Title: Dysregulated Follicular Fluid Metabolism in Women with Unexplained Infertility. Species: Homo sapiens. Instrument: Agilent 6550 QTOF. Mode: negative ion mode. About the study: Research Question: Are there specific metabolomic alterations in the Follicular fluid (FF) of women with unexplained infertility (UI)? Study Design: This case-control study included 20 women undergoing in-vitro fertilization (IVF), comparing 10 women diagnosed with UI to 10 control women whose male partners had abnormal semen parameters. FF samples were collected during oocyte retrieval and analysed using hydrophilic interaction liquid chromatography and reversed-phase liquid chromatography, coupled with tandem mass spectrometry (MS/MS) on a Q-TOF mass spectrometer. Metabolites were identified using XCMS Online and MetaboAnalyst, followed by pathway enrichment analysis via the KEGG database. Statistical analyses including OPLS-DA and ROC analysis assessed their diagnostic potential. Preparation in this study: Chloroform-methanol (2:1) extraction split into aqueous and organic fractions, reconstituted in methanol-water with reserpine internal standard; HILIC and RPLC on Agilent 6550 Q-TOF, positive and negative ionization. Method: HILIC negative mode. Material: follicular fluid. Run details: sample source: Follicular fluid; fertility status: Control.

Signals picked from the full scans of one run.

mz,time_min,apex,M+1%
154.8997,21.76,3.7e3,-
176.9352,21.81,1.2e3,-
159.8589,21.88,1.3e3,-
259.8140,21.98,1.4e3,-
112.9848,21.98,1.1e3,-
146.9375,22.02,1.1e3,-
208.8667,22.05,1.1e3,-
170.8922,22.08,1.6e3,-
198.9195,22.08,1.1e3,-
229.8724,22.12,1.1e3,-
166.9195,22.25,1.2e3,-
179.8411,22.28,1.2e3,-
198.9177,22.28,1.1e3,-
198.8889,22.35,1.0e3,-
312.8766,22.59,1.3e3,-
158.9773,22.71,1.4e3,-
312.8809,22.76,1.1e3,-
154.9007,22.84,3.6e3,-
